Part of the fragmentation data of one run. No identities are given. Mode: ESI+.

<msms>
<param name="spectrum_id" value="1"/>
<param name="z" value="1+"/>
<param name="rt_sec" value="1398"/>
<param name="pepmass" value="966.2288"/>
<mzs>147.066 149.045 221.085 225.044 239.096 281.052 460.953 534.972 594.939 668.958</mzs>
<intensities>191 812 684 272 241 202 329 462 622 999</intensities>
</msms>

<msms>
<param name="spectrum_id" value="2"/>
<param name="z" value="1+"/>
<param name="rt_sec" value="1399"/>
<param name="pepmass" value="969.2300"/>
<mzs>149.045 221.085 222.085 239.096 536.970 596.938 597.937 669.959 670.956 671.956</mzs>
<intensities>999 699 263 227 298 321 418 284 538 830</intensities>
</msms>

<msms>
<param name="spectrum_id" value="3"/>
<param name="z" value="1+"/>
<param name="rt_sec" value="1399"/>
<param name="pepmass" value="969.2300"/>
<mzs>848.194 936.122 951.664 952.298</mzs>
<intensities>72 999 189 548</intensities>
</msms>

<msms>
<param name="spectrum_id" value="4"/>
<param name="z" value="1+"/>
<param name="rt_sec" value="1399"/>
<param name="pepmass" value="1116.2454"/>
<mzs>906.144 979.173 980.106 994.059 1010.146 1067.606 1068.234 1082.237 1084.046 1100.053</mzs>
<intensities>240 133 770 341 286 222 999 388 439 287</intensities>
</msms>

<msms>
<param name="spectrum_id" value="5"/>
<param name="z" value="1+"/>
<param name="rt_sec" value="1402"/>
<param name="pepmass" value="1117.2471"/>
<mzs>908.296 981.343 982.189 996.344 1012.337 1070.084 1084.224 1085.518 1086.256 1102.117</mzs>
<intensities>184 228 559 183 155 999 265 133 328 280</intensities>
</msms>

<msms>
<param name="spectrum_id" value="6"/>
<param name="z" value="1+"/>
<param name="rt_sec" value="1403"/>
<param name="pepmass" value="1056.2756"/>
<mzs>355.005 371.094 932.573 933.208 949.037 971.234 995.857 996.755 1037.828 1038.945</mzs>
<intensities>263 165 194 999 990 277 217 177 353 399</intensities>
</msms>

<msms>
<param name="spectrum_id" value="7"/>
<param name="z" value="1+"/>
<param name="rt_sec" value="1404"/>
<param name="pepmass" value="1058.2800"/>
<mzs>505.220 935.112 950.276 951.264 998.068 1009.235 1013.754 1039.966 1040.785 1041.395</mzs>
<intensities>131 999 264 718 191 122 129 315 192 209</intensities>
</msms>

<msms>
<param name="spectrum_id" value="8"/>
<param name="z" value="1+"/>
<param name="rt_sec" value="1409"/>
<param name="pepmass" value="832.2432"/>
<mzs>149.045 221.085 225.044 281.052 285.011 299.063 341.019 355.071 359.030 415.038</mzs>
<intensities>304 443 173 429 214 343 230 999 192 238</intensities>
</msms>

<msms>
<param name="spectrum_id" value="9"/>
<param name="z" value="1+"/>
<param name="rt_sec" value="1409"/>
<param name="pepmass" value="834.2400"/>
<mzs>149.045 221.085 225.044 281.052 285.010 299.063 341.019 355.071 356.072 357.069</mzs>
<intensities>500 619 253 542 260 425 244 999 508 667</intensities>
</msms>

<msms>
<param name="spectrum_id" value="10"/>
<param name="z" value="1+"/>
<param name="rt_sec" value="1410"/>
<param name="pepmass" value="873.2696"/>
<mzs>415.326 427.419 577.693 742.615 788.453 813.869 828.530 838.418 855.508 856.690</mzs>
<intensities>199 176 185 167 201 191 209 203 999 314</intensities>
</msms>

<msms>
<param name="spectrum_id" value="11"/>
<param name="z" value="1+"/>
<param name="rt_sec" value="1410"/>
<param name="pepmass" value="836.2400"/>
<mzs>149.046 221.085 223.082 281.052 283.049 301.060 355.072 356.072 357.069 358.069</mzs>
<intensities>530 572 329 332 367 322 482 518 999 355</intensities>
</msms>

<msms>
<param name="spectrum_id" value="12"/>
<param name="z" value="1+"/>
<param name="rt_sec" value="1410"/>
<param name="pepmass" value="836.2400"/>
<mzs>281.084 283.051 355.100 356.146 357.114 358.105 359.089 431.096 505.110 507.121</mzs>
<intensities>176 192 552 549 999 411 272 132 187 132</intensities>
</msms>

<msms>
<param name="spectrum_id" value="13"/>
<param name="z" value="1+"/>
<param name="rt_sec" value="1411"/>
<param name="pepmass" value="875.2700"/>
<mzs>411.230 547.823 567.305 571.626 602.275 619.392 759.492 830.700 840.052 857.943</mzs>
<intensities>758 773 609 717 904 619 650 707 716 999</intensities>
</msms>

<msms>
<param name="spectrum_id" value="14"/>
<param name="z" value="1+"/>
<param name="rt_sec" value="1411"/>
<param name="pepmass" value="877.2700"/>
<mzs>577.626 579.606 635.439 803.537 815.400 819.594 842.759 850.688 858.540 859.464</mzs>
<intensities>922 458 494 544 489 526 601 432 472 999</intensities>
</msms>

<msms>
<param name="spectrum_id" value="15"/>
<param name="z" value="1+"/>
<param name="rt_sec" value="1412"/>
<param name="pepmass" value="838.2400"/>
<mzs>283.072 355.094 356.130 357.102 358.105 359.078 360.063 506.146 507.149 821.397</mzs>
<intensities>209 283 383 999 731 766 231 132 215 144</intensities>
</msms>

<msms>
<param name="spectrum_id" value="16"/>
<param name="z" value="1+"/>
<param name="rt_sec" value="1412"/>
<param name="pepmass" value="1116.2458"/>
<mzs>994.081 1010.231 1029.295 1032.444 1057.177 1075.064 1081.545 1082.381 1099.021 1100.490</mzs>
<intensities>854 999 373 276 311 270 610 572 470 469</intensities>
</msms>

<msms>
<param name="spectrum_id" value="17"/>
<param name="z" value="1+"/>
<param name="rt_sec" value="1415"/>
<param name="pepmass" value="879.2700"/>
<mzs>149.045 281.052 283.264 285.011 311.296 341.019 342.018 355.071 359.030 790.888</mzs>
<intensities>438 358 999 381 588 463 388 521 505 354</intensities>
</msms>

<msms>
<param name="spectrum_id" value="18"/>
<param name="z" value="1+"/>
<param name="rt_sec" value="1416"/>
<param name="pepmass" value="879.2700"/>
<mzs>281.065 283.188 341.012 355.060 356.079 429.051 430.056 819.555 860.695 861.646</mzs>
<intensities>495 371 511 999 526 505 531 395 401 943</intensities>
</msms>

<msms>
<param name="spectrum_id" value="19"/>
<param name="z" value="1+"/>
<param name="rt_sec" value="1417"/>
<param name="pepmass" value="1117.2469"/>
<mzs>1034.301 1058.841 1059.818 1076.029 1077.065 1083.382 1084.339 1100.997 1101.796 1102.831</mzs>
<intensities>879 490 525 517 563 496 497 999 767 494</intensities>
</msms>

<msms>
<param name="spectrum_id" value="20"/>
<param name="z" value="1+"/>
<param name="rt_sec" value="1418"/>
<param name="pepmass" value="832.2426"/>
<mzs>149.045 221.085 225.044 281.052 285.010 299.063 341.019 355.071 359.030 415.038</mzs>
<intensities>300 461 177 412 229 351 218 999 201 239</intensities>
</msms>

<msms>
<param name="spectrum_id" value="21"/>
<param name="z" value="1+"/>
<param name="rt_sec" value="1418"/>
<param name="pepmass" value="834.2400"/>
<mzs>149.045 221.085 225.044 281.052 285.010 299.063 341.018 355.071 356.072 357.069</mzs>
<intensities>539 632 280 563 257 444 245 999 549 750</intensities>
</msms>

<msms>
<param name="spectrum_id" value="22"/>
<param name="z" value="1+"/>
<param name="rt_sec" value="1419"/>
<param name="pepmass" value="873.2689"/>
<mzs>483.347 687.133 808.667 812.961 813.820 827.893 846.363 854.955 855.812 856.717</mzs>
<intensities>161 219 167 305 200 177 174 331 999 278</intensities>
</msms>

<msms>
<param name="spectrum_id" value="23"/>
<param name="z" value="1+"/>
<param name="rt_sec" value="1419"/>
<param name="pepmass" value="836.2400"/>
<mzs>149.046 221.085 222.085 281.051 283.049 301.060 355.071 356.071 357.069 358.069</mzs>
<intensities>556 523 298 465 385 288 536 491 999 284</intensities>
</msms>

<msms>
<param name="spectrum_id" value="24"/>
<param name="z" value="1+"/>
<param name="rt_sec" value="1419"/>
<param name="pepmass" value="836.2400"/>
<mzs>281.067 283.036 355.066 356.060 357.057 358.048 359.042 431.112 505.096 506.175</mzs>
<intensities>189 134 541 528 999 342 314 132 137 151</intensities>
</msms>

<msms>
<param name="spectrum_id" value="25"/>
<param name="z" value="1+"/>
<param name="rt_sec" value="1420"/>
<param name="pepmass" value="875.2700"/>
<mzs>356.862 577.576 745.518 813.693 815.428 839.712 840.654 856.692 857.724 858.486</mzs>
<intensities>308 430 282 291 588 222 327 371 999 231</intensities>
</msms>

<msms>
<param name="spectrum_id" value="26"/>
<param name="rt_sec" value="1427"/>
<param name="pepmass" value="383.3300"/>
<mzs>123.087 157.142 163.164 253.148 295.135 323.154 325.258 327.138 347.265 365.274</mzs>
<intensities>82 118 121 158 165 245 76 476 86 999</intensities>
</msms>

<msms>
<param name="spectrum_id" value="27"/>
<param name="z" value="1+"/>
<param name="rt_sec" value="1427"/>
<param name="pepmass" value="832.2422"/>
<mzs>149.045 221.085 225.044 281.052 285.010 299.063 341.019 355.071 359.029 415.038</mzs>
<intensities>300 446 171 439 206 346 230 999 202 233</intensities>
</msms>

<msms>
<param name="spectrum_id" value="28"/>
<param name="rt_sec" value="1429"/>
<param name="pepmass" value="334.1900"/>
<mzs>97.065 99.044 109.065 113.060 115.076 123.080 131.071 169.086 215.129 241.274</mzs>
<intensities>174 248 98 156 112 92 115 125 999 162</intensities>
</msms>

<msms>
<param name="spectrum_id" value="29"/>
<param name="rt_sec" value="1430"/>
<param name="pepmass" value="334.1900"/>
<mzs>97.063 113.142 115.135 169.186 215.174 274.235 288.220 299.172 316.183 317.207</mzs>
<intensities>321 306 218 171 710 220 179 328 872 999</intensities>
</msms>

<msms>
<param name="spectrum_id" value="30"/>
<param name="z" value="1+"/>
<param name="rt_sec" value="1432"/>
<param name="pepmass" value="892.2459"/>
<mzs>149.045 221.085 225.044 281.052 285.010 299.063 341.019 355.071 359.030 429.090</mzs>
<intensities>418 611 358 461 266 382 759 999 657 318</intensities>
</msms>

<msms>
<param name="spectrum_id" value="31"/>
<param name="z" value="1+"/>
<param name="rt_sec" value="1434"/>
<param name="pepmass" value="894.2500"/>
<mzs>149.045 221.085 225.044 281.052 299.062 341.019 355.071 356.072 357.069 359.029</mzs>
<intensities>718 879 499 542 403 822 999 434 606 702</intensities>
</msms>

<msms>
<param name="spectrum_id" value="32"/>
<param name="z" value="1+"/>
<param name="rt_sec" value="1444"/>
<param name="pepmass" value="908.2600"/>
<mzs>149.045 221.085 225.044 281.052 299.063 341.019 355.071 356.072 357.069 359.030</mzs>
<intensities>727 948 516 563 473 735 999 491 557 659</intensities>
</msms>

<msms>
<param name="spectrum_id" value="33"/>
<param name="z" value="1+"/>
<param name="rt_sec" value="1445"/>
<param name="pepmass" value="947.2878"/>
<mzs>199.147 252.926 268.723 279.965 572.090 593.963 646.545 662.546 679.231 754.674</mzs>
<intensities>528 515 495 630 593 525 999 620 598 549</intensities>
</msms>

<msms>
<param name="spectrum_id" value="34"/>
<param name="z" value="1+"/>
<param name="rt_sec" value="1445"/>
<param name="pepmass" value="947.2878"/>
<mzs>645.631 647.687 662.752 862.512 886.692 887.761 911.290 928.968 929.835 930.784</mzs>
<intensities>406 245 267 351 314 819 318 670 999 468</intensities>
</msms>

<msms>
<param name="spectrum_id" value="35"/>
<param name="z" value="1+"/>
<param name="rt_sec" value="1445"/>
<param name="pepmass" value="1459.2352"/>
<mzs>757.199 1215.793 1323.240 1337.250 1375.286 1411.311 1425.154 1426.543 1427.425 1442.057</mzs>
<intensities>344 415 728 999 347 434 830 384 504 471</intensities>
</msms>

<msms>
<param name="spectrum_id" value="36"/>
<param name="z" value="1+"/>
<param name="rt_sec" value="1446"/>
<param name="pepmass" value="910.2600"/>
<mzs>149.045 221.085 225.044 341.018 342.019 343.016 355.071 356.071 357.069 361.028</mzs>
<intensities>924 999 652 581 513 790 742 554 930 783</intensities>
</msms>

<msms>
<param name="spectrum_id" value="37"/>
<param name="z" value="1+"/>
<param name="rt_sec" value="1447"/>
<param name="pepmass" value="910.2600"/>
<mzs>343.077 355.110 356.117 357.102 358.118 429.143 430.155 431.121 432.108 433.201</mzs>
<intensities>171 310 288 425 193 424 517 999 528 382</intensities>
</msms>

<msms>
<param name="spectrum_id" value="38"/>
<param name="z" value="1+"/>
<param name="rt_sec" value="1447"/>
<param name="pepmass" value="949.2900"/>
<mzs>653.363 734.804 876.386 878.803 891.398 907.032 913.363 918.885 930.735 931.909</mzs>
<intensities>476 482 644 519 999 495 502 616 874 805</intensities>
</msms>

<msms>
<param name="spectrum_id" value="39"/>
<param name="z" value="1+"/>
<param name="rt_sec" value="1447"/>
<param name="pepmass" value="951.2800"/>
<mzs>423.245 603.622 821.411 830.687 864.326 910.894 911.954 915.612 933.672 934.847</mzs>
<intensities>434 359 357 317 449 487 443 635 775 999</intensities>
</msms>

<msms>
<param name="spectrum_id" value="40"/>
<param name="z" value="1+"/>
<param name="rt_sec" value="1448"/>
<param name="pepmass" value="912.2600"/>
<mzs>356.066 357.069 358.055 359.047 429.097 430.093 431.064 432.094 433.072 434.086</mzs>
<intensities>277 547 355 340 246 403 999 863 802 318</intensities>
</msms>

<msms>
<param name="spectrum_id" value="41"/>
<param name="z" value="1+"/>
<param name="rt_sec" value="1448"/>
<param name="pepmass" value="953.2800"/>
<mzs>149.045 225.045 281.051 285.008 341.024 359.033 393.421 484.110 600.822 900.137</mzs>
<intensities>999 758 755 793 876 657 680 719 672 679</intensities>
</msms>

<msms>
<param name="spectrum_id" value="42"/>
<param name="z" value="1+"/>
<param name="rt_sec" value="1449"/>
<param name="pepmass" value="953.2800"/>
<mzs>281.166 355.154 429.116 430.155 490.118 504.203 864.995 893.644 934.921 935.864</mzs>
<intensities>368 510 317 240 241 214 362 262 999 536</intensities>
</msms>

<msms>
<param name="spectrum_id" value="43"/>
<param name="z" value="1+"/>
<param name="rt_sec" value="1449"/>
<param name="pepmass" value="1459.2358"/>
<mzs>1234.084 1248.130 1322.160 1334.980 1336.159 1351.378 1352.168 1410.222 1424.266 1442.138</mzs>
<intensities>94 207 250 149 999 84 257 252 153 78</intensities>
</msms>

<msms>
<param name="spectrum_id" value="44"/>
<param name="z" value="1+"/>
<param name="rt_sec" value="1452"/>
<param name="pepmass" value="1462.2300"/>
<mzs>1251.294 1264.971 1325.103 1339.087 1355.190 1413.149 1426.746 1429.040 1445.171 1449.049</mzs>
<intensities>247 302 969 940 199 999 244 682 239 214</intensities>
</msms>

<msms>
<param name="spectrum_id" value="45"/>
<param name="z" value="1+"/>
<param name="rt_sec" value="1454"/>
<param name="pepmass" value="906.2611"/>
<mzs>149.045 221.085 225.044 281.052 285.010 299.062 341.019 355.071 359.029 429.090</mzs>
<intensities>462 680 389 499 281 386 761 999 656 332</intensities>
</msms>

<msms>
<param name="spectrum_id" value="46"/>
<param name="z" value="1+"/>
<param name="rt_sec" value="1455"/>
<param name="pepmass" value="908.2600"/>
<mzs>149.045 221.085 225.043 281.051 299.063 341.019 355.071 356.071 357.069 359.029</mzs>
<intensities>816 990 500 713 464 816 999 578 553 678</intensities>
</msms>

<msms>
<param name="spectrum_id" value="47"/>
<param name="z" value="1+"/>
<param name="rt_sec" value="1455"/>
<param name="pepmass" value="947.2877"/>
<mzs>393.210 661.606 861.515 887.616 889.513 903.797 911.369 928.765 929.807 930.713</mzs>
<intensities>194 303 370 289 548 372 416 716 999 184</intensities>
</msms>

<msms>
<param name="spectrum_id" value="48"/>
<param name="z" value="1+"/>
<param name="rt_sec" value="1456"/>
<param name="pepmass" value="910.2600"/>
<mzs>149.046 221.085 225.044 341.020 343.017 355.071 356.073 357.069 359.029 361.028</mzs>
<intensities>873 862 604 631 767 692 519 999 530 566</intensities>
</msms>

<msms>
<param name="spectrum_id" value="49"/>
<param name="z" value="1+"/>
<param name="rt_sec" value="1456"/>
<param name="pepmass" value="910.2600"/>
<mzs>343.032 355.213 356.125 357.110 429.099 430.117 431.132 432.151 433.110 893.211</mzs>
<intensities>232 281 315 536 451 533 999 409 340 300</intensities>
</msms>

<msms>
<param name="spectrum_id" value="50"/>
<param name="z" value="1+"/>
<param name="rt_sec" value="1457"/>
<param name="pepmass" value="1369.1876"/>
<mzs>1249.171 1336.571 1337.256 1352.495 1353.326</mzs>
<intensities>165 303 999 64 130</intensities>
</msms>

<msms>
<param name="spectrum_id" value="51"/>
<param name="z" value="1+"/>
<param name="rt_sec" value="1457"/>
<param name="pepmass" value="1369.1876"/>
<mzs>1248.085 1336.166 1352.091</mzs>
<intensities>170 999 117</intensities>
</msms>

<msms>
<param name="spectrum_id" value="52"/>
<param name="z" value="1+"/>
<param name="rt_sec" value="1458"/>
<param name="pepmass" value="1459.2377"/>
<mzs>1160.092 1250.226 1323.379 1324.125 1337.897 1354.204 1412.222 1417.239 1426.267 1428.160</mzs>
<intensities>209 257 470 599 999 511 965 283 986 531</intensities>
</msms>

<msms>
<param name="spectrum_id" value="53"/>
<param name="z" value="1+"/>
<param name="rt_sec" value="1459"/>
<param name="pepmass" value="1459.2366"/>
<mzs>1234.388 1235.263 1249.260 1322.400 1323.298 1337.292 1353.144 1411.065 1425.142 1427.113</mzs>
<intensities>149 526 232 234 619 890 439 999 854 427</intensities>
</msms>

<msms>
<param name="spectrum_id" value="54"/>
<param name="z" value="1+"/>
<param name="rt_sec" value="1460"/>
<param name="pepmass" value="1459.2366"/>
<mzs>1234.247 1248.208 1321.533 1322.217 1335.405 1336.228 1352.295 1410.094 1424.187 1426.270</mzs>
<intensities>219 255 169 533 297 999 261 734 380 147</intensities>
</msms>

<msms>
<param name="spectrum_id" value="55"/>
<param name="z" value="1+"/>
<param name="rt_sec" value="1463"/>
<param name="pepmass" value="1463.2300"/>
<mzs>1238.134 1252.211 1325.978 1339.662 1340.308 1413.368 1414.168 1428.259 1430.325 1463.245</mzs>
<intensities>69 49 89 33 104 38 87 49 40 999</intensities>
</msms>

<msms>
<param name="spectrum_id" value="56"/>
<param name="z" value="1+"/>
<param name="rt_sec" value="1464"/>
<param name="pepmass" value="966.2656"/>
<mzs>149.045 221.085 225.044 281.052 285.011 299.063 341.019 355.071 359.030 415.038</mzs>
<intensities>732 884 583 999 352 849 900 938 859 501</intensities>
</msms>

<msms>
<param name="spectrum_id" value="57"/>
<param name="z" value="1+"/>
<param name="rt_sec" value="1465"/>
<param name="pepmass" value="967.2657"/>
<mzs>149.045 221.085 225.044 281.052 299.063 341.019 342.020 355.072 359.030 415.037</mzs>
<intensities>999 961 691 967 743 759 373 759 659 340</intensities>
</msms>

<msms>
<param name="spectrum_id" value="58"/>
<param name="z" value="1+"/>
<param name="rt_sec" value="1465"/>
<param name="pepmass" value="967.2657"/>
<mzs>281.036 282.031 340.999 355.065 429.088 430.097 431.085 503.123 504.118 505.143</mzs>
<intensities>806 315 329 484 999 578 691 682 555 755</intensities>
</msms>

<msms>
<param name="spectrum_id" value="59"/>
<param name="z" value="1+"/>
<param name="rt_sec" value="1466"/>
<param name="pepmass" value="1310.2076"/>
<mzs>1188.536 1189.215 1275.815 1277.147 1293.343</mzs>
<intensities>64 170 44 999 102</intensities>
</msms>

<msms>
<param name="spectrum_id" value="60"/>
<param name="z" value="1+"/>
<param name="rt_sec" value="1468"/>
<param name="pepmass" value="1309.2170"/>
<mzs>1100.020 1114.221 1188.175 1276.188 1291.729 1292.347</mzs>
<intensities>43 45 240 999 106 130</intensities>
</msms>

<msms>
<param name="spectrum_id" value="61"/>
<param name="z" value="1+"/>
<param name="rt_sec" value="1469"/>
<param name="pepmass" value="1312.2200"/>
<mzs>1190.457 1191.217 1277.936 1279.172 1294.408 1295.256</mzs>
<intensities>87 213 70 999 55 231</intensities>
</msms>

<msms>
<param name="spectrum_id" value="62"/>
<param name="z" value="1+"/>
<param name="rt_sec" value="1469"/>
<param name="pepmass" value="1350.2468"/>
<mzs>1076.263 1203.416 1263.214 1265.974 1266.868 1288.337 1315.277 1320.279 1332.997 1334.114</mzs>
<intensities>450 366 999 569 558 567 490 350 644 567</intensities>
</msms>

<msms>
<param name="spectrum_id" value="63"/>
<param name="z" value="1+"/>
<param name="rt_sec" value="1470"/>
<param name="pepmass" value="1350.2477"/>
<mzs>537.383 655.731 1094.638 1187.365 1188.572 1210.938 1262.146 1290.345 1315.577 1328.774</mzs>
<intensities>591 706 693 750 474 529 999 419 619 530</intensities>
</msms>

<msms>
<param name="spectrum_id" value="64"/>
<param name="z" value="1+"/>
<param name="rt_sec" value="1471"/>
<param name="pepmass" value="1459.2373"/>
<mzs>1161.325 1235.187 1249.289 1323.108 1336.397 1337.395 1411.183 1423.996 1425.280 1426.990</mzs>
<intensities>251 675 644 999 363 433 739 293 985 449</intensities>
</msms>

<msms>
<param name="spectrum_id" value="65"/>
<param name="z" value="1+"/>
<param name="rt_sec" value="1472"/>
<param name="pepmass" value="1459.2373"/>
<mzs>1234.133 1248.182 1322.170 1335.415 1336.249 1351.541 1352.255 1410.235 1424.224 1442.081</mzs>
<intensities>102 274 320 360 999 201 312 381 432 128</intensities>
</msms>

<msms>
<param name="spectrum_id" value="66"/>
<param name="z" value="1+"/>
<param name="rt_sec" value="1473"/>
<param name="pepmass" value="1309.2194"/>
<mzs>1102.221 1116.265 1189.358 1190.218 1204.237 1276.836 1278.152 1293.108 1294.201</mzs>
<intensities>52 59 158 398 57 80 999 73 404</intensities>
</msms>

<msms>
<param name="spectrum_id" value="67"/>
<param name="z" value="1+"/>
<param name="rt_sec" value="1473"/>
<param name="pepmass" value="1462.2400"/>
<mzs>1236.260 1251.198 1325.252 1338.065 1339.227 1354.977 1376.789 1413.217 1427.275 1429.171</mzs>
<intensities>392 492 999 236 803 221 387 384 559 205</intensities>
</msms>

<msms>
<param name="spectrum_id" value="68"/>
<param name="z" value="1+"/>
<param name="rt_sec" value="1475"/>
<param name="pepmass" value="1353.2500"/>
<mzs>355.100 371.140 429.116 519.782 1248.877 1264.961 1293.359 1317.497 1335.073 1337.319</mzs>
<intensities>409 507 664 406 434 999 581 638 658 371</intensities>
</msms>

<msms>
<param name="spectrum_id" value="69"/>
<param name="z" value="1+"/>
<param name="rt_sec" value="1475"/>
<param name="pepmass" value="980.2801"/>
<mzs>149.045 221.085 225.044 239.096 281.052 299.063 341.019 355.071 359.030 415.038</mzs>
<intensities>813 984 578 366 999 858 984 947 825 437</intensities>
</msms>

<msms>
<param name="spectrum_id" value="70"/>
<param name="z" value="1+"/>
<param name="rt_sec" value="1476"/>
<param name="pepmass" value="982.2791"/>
<mzs>149.045 221.085 225.044 239.096 281.052 299.063 341.019 355.071 357.069 359.029</mzs>
<intensities>929 999 642 357 965 758 764 719 368 701</intensities>
</msms>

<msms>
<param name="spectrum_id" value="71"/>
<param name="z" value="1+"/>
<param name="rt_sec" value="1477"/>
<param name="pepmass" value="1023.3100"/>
<mzs>298.861 423.425 439.449 651.682 760.273 944.288 988.100 995.040 1005.986 1006.687</mzs>
<intensities>452 522 361 385 501 999 945 807 434 379</intensities>
</msms>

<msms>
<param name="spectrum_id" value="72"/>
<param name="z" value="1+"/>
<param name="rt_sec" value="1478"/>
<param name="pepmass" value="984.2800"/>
<mzs>281.033 283.050 357.076 429.139 430.125 431.079 432.075 504.151 505.136 506.146</mzs>
<intensities>564 421 433 552 546 999 448 459 888 454</intensities>
</msms>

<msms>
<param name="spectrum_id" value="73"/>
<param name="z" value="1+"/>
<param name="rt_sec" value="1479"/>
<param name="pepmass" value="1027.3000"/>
<mzs>267.086 281.049 355.181 504.104 938.106 939.257 953.729 1008.689 1009.607 1010.676</mzs>
<intensities>624 688 603 906 688 916 618 999 774 596</intensities>
</msms>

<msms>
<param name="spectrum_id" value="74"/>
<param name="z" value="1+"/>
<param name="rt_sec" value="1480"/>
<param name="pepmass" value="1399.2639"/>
<mzs>1174.939 1189.272 1263.113 1276.593 1277.208 1292.423 1293.208 1350.326 1351.247 1365.297</mzs>
<intensities>169 251 323 299 999 151 256 108 293 314</intensities>
</msms>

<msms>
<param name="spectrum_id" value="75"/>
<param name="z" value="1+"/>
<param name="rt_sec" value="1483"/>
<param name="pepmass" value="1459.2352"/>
<mzs>1248.099 1322.066 1335.396 1336.140 1351.398 1352.186 1410.059 1423.411 1424.216 1442.070</mzs>
<intensities>194 144 241 999 134 255 235 124 387 140</intensities>
</msms>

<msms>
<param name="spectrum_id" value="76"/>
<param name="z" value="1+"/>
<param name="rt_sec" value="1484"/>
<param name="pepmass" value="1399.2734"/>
<mzs>1100.072 1174.084 1188.148 1262.061 1275.389 1276.163 1291.942 1350.136 1364.167 1382.310</mzs>
<intensities>63 96 191 156 393 999 355 214 151 65</intensities>
</msms>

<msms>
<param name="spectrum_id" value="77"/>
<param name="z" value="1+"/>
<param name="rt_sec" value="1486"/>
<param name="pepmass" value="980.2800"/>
<mzs>149.045 221.085 225.044 281.052 282.053 299.063 341.019 355.071 356.071 359.030</mzs>
<intensities>812 999 602 939 444 792 727 881 463 715</intensities>
</msms>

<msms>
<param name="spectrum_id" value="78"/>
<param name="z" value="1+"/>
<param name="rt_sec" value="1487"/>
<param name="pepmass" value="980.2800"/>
<mzs>149.045 221.085 225.044 239.096 281.052 299.063 341.019 355.071 359.030 415.038</mzs>
<intensities>776 917 573 335 999 851 928 888 790 491</intensities>
</msms>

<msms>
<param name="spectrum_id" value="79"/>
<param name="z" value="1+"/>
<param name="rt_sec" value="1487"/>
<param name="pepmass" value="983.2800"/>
<mzs>281.034 355.153 429.131 430.109 431.117 432.201 503.157 504.169 505.208 506.134</mzs>
<intensities>658 592 897 999 764 515 441 871 788 564</intensities>
</msms>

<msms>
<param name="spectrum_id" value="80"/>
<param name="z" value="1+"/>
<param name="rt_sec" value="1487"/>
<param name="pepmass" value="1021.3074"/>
<mzs>663.631 719.684 833.556 891.546 933.169 960.983 961.759 963.631 1002.898 1004.060</mzs>
<intensities>999 269 276 311 244 471 339 207 655 673</intensities>
</msms>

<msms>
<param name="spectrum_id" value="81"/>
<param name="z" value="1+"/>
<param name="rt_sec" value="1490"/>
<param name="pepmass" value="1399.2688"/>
<mzs>1189.126 1190.161 1264.155 1277.308 1278.123 1292.156 1293.293 1294.206 1352.091 1366.174</mzs>
<intensities>90 236 194 349 999 102 151 398 275 216</intensities>
</msms>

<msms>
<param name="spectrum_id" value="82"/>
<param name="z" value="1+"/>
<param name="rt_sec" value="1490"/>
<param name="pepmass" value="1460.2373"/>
<mzs>776.773 860.186 1049.201 1114.803 1338.329 1373.046 1401.144 1403.390 1425.901 1443.228</mzs>
<intensities>346 355 448 385 999 944 491 551 390 709</intensities>
</msms>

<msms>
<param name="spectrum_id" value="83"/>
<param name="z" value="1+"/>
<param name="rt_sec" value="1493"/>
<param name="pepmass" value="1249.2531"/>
<mzs>1041.237 1055.310 1128.403 1129.287 1143.290 1216.741 1217.379 1233.207</mzs>
<intensities>68 80 74 359 107 428 999 334</intensities>
</msms>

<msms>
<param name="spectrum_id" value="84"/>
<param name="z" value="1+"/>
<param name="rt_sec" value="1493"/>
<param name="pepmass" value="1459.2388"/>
<mzs>1173.689 1263.115 1298.276 1337.428 1350.882 1400.379 1405.977 1416.335 1442.092 1443.269</mzs>
<intensities>293 396 535 531 467 415 389 354 999 833</intensities>
</msms>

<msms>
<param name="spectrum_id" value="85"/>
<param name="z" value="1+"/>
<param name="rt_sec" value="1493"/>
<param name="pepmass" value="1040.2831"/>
<mzs>149.045 221.085 225.044 281.052 285.010 299.063 341.019 355.071 359.030 415.038</mzs>
<intensities>544 690 447 737 359 618 532 999 502 320</intensities>
</msms>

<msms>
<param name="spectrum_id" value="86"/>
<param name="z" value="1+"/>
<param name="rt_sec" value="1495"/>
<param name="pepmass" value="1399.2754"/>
<mzs>1188.235 1189.130 1263.317 1276.547 1277.273 1291.615 1293.094 1351.315 1365.210 1367.231</mzs>
<intensities>78 215 130 400 999 90 558 169 192 92</intensities>
</msms>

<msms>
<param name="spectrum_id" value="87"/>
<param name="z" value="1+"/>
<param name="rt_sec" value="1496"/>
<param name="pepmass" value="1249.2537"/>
<mzs>1040.037 1054.215 1127.338 1128.142 1142.231 1160.933 1215.549 1216.288 1231.698 1232.338</mzs>
<intensities>62 63 76 211 121 46 204 999 66 193</intensities>
</msms>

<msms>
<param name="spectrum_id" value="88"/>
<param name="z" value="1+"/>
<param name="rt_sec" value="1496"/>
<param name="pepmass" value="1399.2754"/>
<mzs>1174.133 1187.583 1188.238 1262.037 1276.019 1290.539 1292.072 1350.119 1364.325 1381.126</mzs>
<intensities>55 66 185 106 999 63 371 100 123 57</intensities>
</msms>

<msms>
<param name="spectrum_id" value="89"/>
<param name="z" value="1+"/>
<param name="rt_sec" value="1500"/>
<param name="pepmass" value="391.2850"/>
<mzs>71.082 113.092 148.987 150.079 167.005 279.178 280.140 374.294 375.187 391.281</mzs>
<intensities>192 367 999 551 212 410 919 272 279 872</intensities>
</msms>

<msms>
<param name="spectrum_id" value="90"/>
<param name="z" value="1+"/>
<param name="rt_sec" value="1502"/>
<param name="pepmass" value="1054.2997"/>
<mzs>149.045 221.085 225.044 281.052 285.010 299.063 341.019 355.071 356.072 359.029</mzs>
<intensities>746 903 588 852 378 640 583 999 501 518</intensities>
</msms>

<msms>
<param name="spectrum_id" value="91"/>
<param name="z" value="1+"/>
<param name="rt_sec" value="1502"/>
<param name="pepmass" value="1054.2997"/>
<mzs>281.054 282.074 341.019 355.069 356.053 429.107 430.089 503.113 504.104 1038.326</mzs>
<intensities>388 157 157 999 549 493 304 386 316 138</intensities>
</msms>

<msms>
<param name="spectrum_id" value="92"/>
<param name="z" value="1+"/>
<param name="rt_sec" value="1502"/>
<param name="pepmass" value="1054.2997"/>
<mzs>149.045 221.085 225.044 281.052 285.010 299.063 341.019 355.071 359.029 415.038</mzs>
<intensities>617 820 515 777 351 622 570 999 500 330</intensities>
</msms>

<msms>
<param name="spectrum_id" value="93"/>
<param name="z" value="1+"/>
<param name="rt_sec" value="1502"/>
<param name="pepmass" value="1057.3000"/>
<mzs>149.045 221.085 225.044 281.052 299.063 341.019 355.071 356.072 357.069 359.029</mzs>
<intensities>937 999 646 819 658 431 821 593 461 423</intensities>
</msms>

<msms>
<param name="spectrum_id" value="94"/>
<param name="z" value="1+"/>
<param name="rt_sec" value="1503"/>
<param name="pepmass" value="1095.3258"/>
<mzs>580.301 898.100 946.551 975.778 1075.995 1077.100 1078.556 1079.316 1079.925 1087.852</mzs>
<intensities>499 457 734 860 999 816 972 900 589 695</intensities>
</msms>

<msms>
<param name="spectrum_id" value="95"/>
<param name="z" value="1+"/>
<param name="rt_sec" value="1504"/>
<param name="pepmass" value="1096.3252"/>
<mzs>803.794 968.264 981.719 996.875 1004.145 1030.717 1069.559 1071.726 1077.592 1081.214</mzs>
<intensities>836 725 956 640 890 999 645 596 837 987</intensities>
</msms>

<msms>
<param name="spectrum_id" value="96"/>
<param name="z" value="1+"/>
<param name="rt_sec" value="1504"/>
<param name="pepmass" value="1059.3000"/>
<mzs>149.045 221.085 225.044 281.052 283.049 299.063 301.060 355.071 356.072 357.069</mzs>
<intensities>999 895 644 678 601 569 448 559 560 746</intensities>
</msms>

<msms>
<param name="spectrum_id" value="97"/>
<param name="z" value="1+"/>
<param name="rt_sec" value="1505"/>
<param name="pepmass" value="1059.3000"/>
<mzs>281.073 283.052 355.100 356.102 357.089 358.086 431.111 432.108 505.192 506.146</mzs>
<intensities>361 351 640 658 999 633 473 335 432 393</intensities>
</msms>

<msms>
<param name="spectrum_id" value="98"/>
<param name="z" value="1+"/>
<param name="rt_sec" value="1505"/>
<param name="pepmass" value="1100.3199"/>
<mzs>355.139 489.265 503.316 712.129 1015.376 1063.074 1075.018 1081.253 1082.113 1082.990</mzs>
<intensities>610 354 425 267 294 290 434 999 388 364</intensities>
</msms>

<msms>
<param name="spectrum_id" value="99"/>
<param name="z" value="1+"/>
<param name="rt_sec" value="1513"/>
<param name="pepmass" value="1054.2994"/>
<mzs>149.045 221.085 225.043 281.052 285.011 299.063 341.018 355.071 356.072 359.029</mzs>
<intensities>784 960 536 792 402 670 572 999 470 507</intensities>
</msms>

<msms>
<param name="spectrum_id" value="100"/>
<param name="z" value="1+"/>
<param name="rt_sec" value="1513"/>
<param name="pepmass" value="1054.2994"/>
<mzs>149.045 221.085 225.043 281.052 285.010 299.062 341.019 355.071 359.029 415.037</mzs>
<intensities>545 786 433 735 326 626 523 999 501 317</intensities>
</msms>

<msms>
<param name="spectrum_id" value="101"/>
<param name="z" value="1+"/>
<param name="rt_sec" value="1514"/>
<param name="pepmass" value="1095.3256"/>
<mzs>384.976 938.772 975.747 1034.092 1036.399 1037.262 1076.107 1076.989 1078.197 1079.187</mzs>
<intensities>188 208 279 300 294 431 323 330 999 676</intensities>
</msms>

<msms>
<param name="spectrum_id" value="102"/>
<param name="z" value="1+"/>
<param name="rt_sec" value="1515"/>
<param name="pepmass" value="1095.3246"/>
<mzs>122.122 129.967 175.891 239.235 312.891 362.865 380.975 380.992</mzs>
<intensities>999 954 829 927 914 983 871 863</intensities>
</msms>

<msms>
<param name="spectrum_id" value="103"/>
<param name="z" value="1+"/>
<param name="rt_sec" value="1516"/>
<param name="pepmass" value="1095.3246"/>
<mzs>1008.082 1035.262 1036.036 1037.346 1059.190 1060.137 1074.957 1076.042 1077.030 1077.990</mzs>
<intensities>178 225 204 215 232 171 186 189 671 999</intensities>
</msms>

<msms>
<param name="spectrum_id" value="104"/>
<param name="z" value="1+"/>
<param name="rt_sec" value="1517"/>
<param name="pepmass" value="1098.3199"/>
<mzs>1010.321 1037.697 1038.320 1039.062 1041.187 1055.015 1062.978 1076.089 1080.203 1081.103</mzs>
<intensities>197 260 303 302 218 193 209 298 999 482</intensities>
</msms>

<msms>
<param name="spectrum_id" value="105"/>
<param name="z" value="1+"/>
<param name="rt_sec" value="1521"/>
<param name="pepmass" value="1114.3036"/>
<mzs>149.045 221.085 225.044 281.052 285.011 299.063 341.019 355.071 356.073 359.029</mzs>
<intensities>803 999 690 901 550 742 734 928 434 655</intensities>
</msms>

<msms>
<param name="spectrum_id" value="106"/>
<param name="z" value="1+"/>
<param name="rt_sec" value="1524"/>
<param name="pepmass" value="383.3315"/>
<mzs>123.030 157.124 239.115 247.213 253.224 295.148 323.154 325.169 327.073 365.311</mzs>
<intensities>96 108 98 94 131 151 219 89 317 999</intensities>
</msms>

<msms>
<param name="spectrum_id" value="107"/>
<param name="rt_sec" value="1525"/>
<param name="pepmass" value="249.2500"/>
<mzs>118.133 132.122 231.170</mzs>
<intensities>310 999 137</intensities>
</msms>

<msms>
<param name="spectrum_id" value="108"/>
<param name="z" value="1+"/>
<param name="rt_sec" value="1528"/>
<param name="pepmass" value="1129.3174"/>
<mzs>149.045 221.085 225.044 281.052 285.010 299.063 341.019 355.071 356.071 359.029</mzs>
<intensities>724 999 699 760 422 608 648 703 324 568</intensities>
</msms>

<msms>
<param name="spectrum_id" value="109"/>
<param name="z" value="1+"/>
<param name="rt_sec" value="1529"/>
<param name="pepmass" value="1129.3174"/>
<mzs>149.045 221.085 225.044 239.096 281.052 285.010 299.062 341.019 355.071 359.029</mzs>
<intensities>836 977 690 344 795 560 671 749 999 699</intensities>
</msms>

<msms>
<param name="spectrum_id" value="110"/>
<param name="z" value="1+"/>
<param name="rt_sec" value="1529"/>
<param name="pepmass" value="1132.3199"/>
<mzs>149.045 221.085 225.043 281.052 283.049 299.062 341.018 355.072 356.072 357.069</mzs>
<intensities>947 999 626 634 411 617 516 619 414 532</intensities>
</msms>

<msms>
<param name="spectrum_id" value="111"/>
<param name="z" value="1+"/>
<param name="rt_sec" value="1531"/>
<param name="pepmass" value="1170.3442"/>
<mzs>509.359 953.674 996.637 1025.224 1039.173 1049.553 1098.171 1117.750 1147.642 1154.062</mzs>
<intensities>871 303 394 228 380 404 587 999 362 609</intensities>
</msms>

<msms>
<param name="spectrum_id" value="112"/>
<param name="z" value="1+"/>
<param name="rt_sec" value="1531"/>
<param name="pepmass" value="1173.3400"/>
<mzs>487.237 803.036 896.927 929.114 1062.113 1085.187 1138.532 1149.910 1155.041 1159.744</mzs>
<intensities>363 376 334 999 544 652 329 707 854 447</intensities>
</msms>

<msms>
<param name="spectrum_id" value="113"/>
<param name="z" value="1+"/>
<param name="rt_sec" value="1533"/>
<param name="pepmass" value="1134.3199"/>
<mzs>355.057 356.056 357.070 358.068 359.056 429.108 430.113 431.114 432.112 433.089</mzs>
<intensities>499 431 888 451 497 399 529 999 675 532</intensities>
</msms>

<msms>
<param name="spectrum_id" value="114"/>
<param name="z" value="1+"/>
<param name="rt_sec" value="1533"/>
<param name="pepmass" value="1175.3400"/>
<mzs>281.108 683.132 1041.467 1053.208 1068.375 1086.262 1139.694 1156.425 1157.414 1158.047</mzs>
<intensities>567 304 308 368 999 328 349 954 959 493</intensities>
</msms>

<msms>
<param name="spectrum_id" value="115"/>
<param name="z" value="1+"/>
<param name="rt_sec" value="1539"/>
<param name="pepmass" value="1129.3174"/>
<mzs>149.045 221.085 225.044 239.095 281.052 285.010 299.062 341.019 355.071 359.029</mzs>
<intensities>818 999 691 368 914 405 622 739 838 581</intensities>
</msms>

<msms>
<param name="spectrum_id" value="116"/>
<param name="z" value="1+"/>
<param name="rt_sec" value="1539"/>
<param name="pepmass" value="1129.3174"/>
<mzs>149.045 221.085 225.044 281.051 285.010 299.062 341.019 355.071 356.072 359.029</mzs>
<intensities>900 999 886 806 475 779 694 992 417 576</intensities>
</msms>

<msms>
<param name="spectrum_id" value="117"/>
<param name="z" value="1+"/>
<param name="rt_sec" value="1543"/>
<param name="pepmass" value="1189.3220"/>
<mzs>281.089 341.014 355.038 357.128 429.107 430.130 431.162 503.159 504.226 505.226</mzs>
<intensities>454 358 586 252 999 447 403 362 289 290</intensities>
</msms>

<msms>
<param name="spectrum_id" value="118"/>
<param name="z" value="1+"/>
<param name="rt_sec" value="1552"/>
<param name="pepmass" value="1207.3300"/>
<mzs>355.089 356.106 357.123 429.112 430.143 431.120 432.130 505.141 506.144 1190.498</mzs>
<intensities>538 518 612 622 581 999 586 473 474 380</intensities>
</msms>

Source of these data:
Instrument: LTQ Velos ETD
Run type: blank
Method: LC-MS/MS lipidomics positive mode
Study: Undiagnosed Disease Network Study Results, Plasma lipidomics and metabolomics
